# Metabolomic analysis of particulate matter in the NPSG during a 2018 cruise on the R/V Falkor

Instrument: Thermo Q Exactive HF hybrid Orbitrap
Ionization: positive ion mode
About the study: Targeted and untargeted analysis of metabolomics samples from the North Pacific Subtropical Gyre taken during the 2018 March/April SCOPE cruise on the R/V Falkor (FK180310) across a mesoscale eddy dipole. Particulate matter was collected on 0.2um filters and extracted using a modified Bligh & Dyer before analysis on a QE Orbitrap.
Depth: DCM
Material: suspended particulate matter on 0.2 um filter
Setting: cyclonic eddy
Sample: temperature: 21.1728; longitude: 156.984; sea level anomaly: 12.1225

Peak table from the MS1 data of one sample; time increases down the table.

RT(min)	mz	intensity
8.63	222.991	5.5e4
8.64	94.546	2.9e5
8.64	722.016	8.5e4
8.66	734.043	4.9e4
8.67	573.036	5.0e4
8.67	151.042	4.3e4
8.69	187.108	4.7e4
8.71	94.546	2.9e5
8.71	575.034	7.7e4
8.71	225.123	6.1e4
8.71	736.040	5.9e4
8.71	90.056	5.4e4
8.72	226.144	4.5e4
8.74	164.107	4.4e4
8.75	718.022	1.7e5
8.78	101.108	2.6e5
8.80	272.134	7.0e4
8.80	263.933	4.7e4
8.81	213.099	1.7e5
8.81	189.123	6.2e4
8.81	346.223	4.6e4
8.83	94.546	3.0e5
8.83	159.077	2.9e5
8.83	720.019	1.4e5
8.83	343.006	9.9e4
8.83	345.003	7.8e4
8.83	303.903	5.5e4
8.83	255.107	5.0e4
8.84	198.965	1.7e5
8.84	716.025	1.7e5
8.84	181.999	5.3e4
8.84	341.009	4.2e4
8.86	73.077	5.0e4
8.88	145.061	1.7e5
8.88	149.063	7.5e4
8.88	714.029	7.3e4
8.88	166.136	5.9e4
8.88	247.167	5.6e4
8.88	285.170	4.8e4
8.89	134.081	2.0e5
8.89	174.004	4.4e4
8.94	368.546	5.4e4
8.94	303.903	4.7e4
8.95	147.100	1.9e5
8.95	227.392	4.7e4
8.97	144.113	6.9e4
8.97	198.149	5.8e4
8.97	85.077	4.5e4
8.98	167.154	5.1e4
8.98	95.546	5.0e4
9.00	195.069	8.5e4
9.03	90.056	6.3e4
9.03	118.123	4.9e4
9.03	201.112	4.4e4
9.04	758.030	7.3e4
9.04	105.091	6.8e4
9.04	181.999	5.1e4
9.04	201.011	4.2e4
9.07	75.094	6.0e4
9.09	160.108	5.6e4
9.09	602.068	4.7e4
9.12	115.557	6.4e4
9.14	871.576	5.6e4
9.15	115.123	2.0e5
9.17	558.051	1.4e5
9.17	666.054	9.0e4
9.17	603.016	6.0e4
9.17	486.974	5.5e4
9.17	146.081	4.2e4
9.18	311.549	2.8e5
9.18	192.123	2.5e5
9.18	315.543	4.8e4
9.20	175.108	1.2e5
9.20	183.161	5.4e4
9.20	741.565	5.0e4
9.20	225.112	4.7e4
9.20	199.008	4.2e4
9.21	472.556	1.6e5
9.21	232.044	1.5e5
9.21	243.123	4.3e4
9.23	420.551	3.1e5
9.23	550.562	9.8e4
9.23	140.082	6.3e4
9.23	419.052	5.0e4
9.23	199.097	4.8e4
9.24	186.160	2.9e5
9.24	421.549	2.2e5
9.24	664.058	2.1e5
9.24	397.045	1.8e5
9.24	122.072	1.8e5
9.24	72.081	1.7e5
9.24	116.107	1.5e5
9.24	551.561	1.4e5
9.24	500.054	1.2e5
9.24	874.571	1.2e5
9.24	654.072	1.0e5
9.24	148.061	9.2e4
9.24	60.082	8.3e4
9.24	738.570	7.9e4
9.24	507.046	6.4e4
9.24	661.062	5.8e4
9.24	446.553	5.4e4
9.24	156.033	5.3e4
9.24	116.071	5.2e4
9.26	548.066	9.9e4
9.26	204.123	7.1e4
9.26	100.113	6.8e4
9.26	309.552	6.4e4
9.26	581.558	6.0e4
9.26	343.042	4.9e4
9.27	312.547	2.9e5
9.27	711.570	1.5e5
9.27	367.547	1.4e5
9.27	610.055	1.3e5
9.27	555.556	1.2e5
9.27	739.568	1.2e5
9.27	873.574	8.5e4
9.27	475.551	8.2e4
9.27	115.059	5.4e4
9.27	421.050	4.6e4
9.27	357.512	4.5e4
9.29	365.550	2.9e5
9.29	549.065	2.5e5
9.29	713.567	2.2e5
9.29	184.145	1.7e5
9.29	443.058	1.6e5
9.29	819.073	1.1e5
9.29	140.107	9.2e4
9.29	172.145	8.9e4
9.29	872.575	8.0e4
9.29	823.066	6.7e4
9.29	90.061	5.8e4
9.29	717.560	5.1e4
9.29	399.041	4.6e4
9.30	417.555	3.5e5
9.30	871.078	3.2e5
9.30	344.041	2.7e5
9.30	366.549	2.4e5
9.30	341.045	2.4e5
9.30	310.550	2.3e5
9.30	313.546	2.1e5
9.30	505.048	2.0e5
9.30	712.568	2.0e5
9.30	392.051	2.0e5
9.30	71.038	1.9e5
9.30	363.553	1.6e5
9.30	452.045	1.6e5
9.30	416.557	1.6e5
9.30	554.557	1.6e5
9.30	601.019	1.5e5
9.30	449.049	1.4e5
9.30	134.118	1.4e5
9.30	760.028	1.4e5
9.30	761.028	1.4e5
9.30	110.060	1.4e5
9.30	144.113	1.3e5
9.30	86.097	1.3e5
9.30	498.057	1.2e5
9.30	131.118	1.2e5
9.30	230.047	1.1e5
9.30	138.103	1.0e5
9.30	474.552	1.0e5
9.30	470.558	9.9e4
9.30	99.092	9.8e4
9.30	234.990	9.3e4
9.30	740.567	9.2e4
9.30	234.041	7.8e4
9.30	605.562	6.4e4
9.30	601.069	5.7e4
9.30	439.014	5.4e4
9.30	396.045	5.2e4
9.30	227.394	5.0e4
9.30	329.961	4.2e4
9.32	164.128	3.5e5
9.32	604.065	3.1e5
9.32	364.552	2.7e5
9.32	128.118	2.5e5
9.32	126.103	2.5e5
9.32	109.076	2.3e5
9.32	553.558	2.2e5
9.32	870.080	2.2e5
9.32	471.557	1.8e5
9.32	151.087	1.7e5
9.32	112.087	1.4e5
9.32	85.077	1.2e5
9.32	114.103	1.1e5
9.32	88.087	1.1e5
9.32	821.071	1.0e5
9.32	759.031	1.0e5
9.32	170.140	1.0e5
9.32	869.081	9.1e4
9.32	390.055	9.0e4
9.32	139.098	8.8e4
9.32	366.499	8.3e4
9.32	115.557	8.2e4
9.32	524.560	8.1e4
9.32	327.964	7.1e4
9.32	757.030	5.2e4
9.32	447.551	4.4e4
9.33	103.051	2.4e5
